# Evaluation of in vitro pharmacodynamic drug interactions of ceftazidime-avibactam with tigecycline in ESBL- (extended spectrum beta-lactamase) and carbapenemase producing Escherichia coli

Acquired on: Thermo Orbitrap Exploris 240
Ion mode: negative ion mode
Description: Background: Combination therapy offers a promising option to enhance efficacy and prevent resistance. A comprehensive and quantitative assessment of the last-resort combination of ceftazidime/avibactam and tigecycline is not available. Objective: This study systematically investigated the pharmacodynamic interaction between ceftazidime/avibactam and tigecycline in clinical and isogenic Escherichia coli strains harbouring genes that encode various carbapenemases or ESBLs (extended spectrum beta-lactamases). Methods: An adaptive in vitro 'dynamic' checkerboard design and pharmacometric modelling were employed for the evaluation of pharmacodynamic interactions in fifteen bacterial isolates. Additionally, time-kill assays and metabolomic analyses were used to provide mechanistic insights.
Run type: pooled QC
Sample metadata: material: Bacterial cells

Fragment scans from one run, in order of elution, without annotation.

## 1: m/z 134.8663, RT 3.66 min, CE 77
high (over 40%): [134.866]
low (up to 10%): [99.926]

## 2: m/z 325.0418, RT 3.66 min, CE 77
high (over 40%): [151.026]
low (up to 10%): [65.999 79.958 108.020 183.012 245.193]

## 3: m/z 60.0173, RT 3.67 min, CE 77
high (over 40%): [60.017]
low (up to 10%): [59.986]

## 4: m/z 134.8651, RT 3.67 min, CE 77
high (over 40%): [134.866]
low (up to 10%): [99.926]

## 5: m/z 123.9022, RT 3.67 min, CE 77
high (over 40%): [123.902]
mid (10 to 40%): [41.015]
low (up to 10%): [82.041]

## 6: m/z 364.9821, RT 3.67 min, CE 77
high (over 40%): [151.027 239.959 321.976 364.981]
mid (10 to 40%): [108.021]
low (up to 10%): [64.064 65.999 97.112 284.898 312.735]

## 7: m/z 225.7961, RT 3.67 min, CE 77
high (over 40%): [125.900]
mid (10 to 40%): [123.903 127.898 225.796]

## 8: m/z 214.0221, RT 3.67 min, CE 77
high (over 40%): [59.437]

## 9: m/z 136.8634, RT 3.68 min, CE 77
high (over 40%): [136.863]
low (up to 10%): [59.014 83.013 92.977]

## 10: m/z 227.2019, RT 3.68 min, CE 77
high (over 40%): [227.202]
mid (10 to 40%): [207.835]

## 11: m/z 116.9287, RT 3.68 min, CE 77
high (over 40%): [116.929]
mid (10 to 40%): [99.926]
low (up to 10%): [59.014 71.050]

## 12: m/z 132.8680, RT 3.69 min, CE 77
high (over 40%): [132.868]
low (up to 10%): [65.015 106.041]

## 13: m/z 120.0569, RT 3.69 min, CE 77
high (over 40%): [120.057]
low (up to 10%): [41.015 69.558 79.233 80.337 94.162]

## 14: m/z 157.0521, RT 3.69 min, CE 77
high (over 40%): [59.014]
mid (10 to 40%): [52.901 65.015 130.042 157.053]

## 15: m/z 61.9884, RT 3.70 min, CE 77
high (over 40%): [61.988]
low (up to 10%): [45.994]

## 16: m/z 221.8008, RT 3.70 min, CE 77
high (over 40%): [123.902]
low (up to 10%): [208.119 221.802]

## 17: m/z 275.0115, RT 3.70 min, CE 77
high (over 40%): [75.977 83.248 106.041 138.208 151.026]

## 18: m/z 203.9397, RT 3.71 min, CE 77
high (over 40%): [106.041]
low (up to 10%): [54.915 114.937 203.940]

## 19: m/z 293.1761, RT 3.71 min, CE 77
high (over 40%): [220.147 221.155 236.106]
low (up to 10%): [71.014 96.960 148.054 152.985 192.116 274.883]

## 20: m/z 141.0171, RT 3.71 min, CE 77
high (over 40%): [59.014]

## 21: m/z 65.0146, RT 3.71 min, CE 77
high (over 40%): [65.015]
low (up to 10%): [64.007]

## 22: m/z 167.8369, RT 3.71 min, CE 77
high (over 40%): [132.868]
mid (10 to 40%): [167.837]
low (up to 10%): [70.419 91.221]

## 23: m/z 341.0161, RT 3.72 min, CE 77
high (over 40%): [151.026]
low (up to 10%): [56.481 73.025 143.578 247.520 250.610]

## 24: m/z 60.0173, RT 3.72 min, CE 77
high (over 40%): [60.017]
low (up to 10%): [59.986]

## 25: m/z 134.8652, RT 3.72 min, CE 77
high (over 40%): [134.866]
low (up to 10%): [56.990 74.922 76.090 99.926]

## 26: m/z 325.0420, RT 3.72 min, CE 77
high (over 40%): [151.026]
low (up to 10%): [108.021]

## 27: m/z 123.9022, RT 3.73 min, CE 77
high (over 40%): [123.902]
mid (10 to 40%): [41.015]
low (up to 10%): [41.999 66.010 68.957 82.041]

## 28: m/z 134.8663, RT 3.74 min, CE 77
high (over 40%): [134.866]
low (up to 10%): [68.597 99.926]

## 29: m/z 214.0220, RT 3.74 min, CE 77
high (over 40%): [73.235 105.117 154.764 166.220 191.445]

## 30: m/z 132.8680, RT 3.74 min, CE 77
high (over 40%): [132.868]
low (up to 10%): [46.974 48.947 54.903 65.015 106.041]
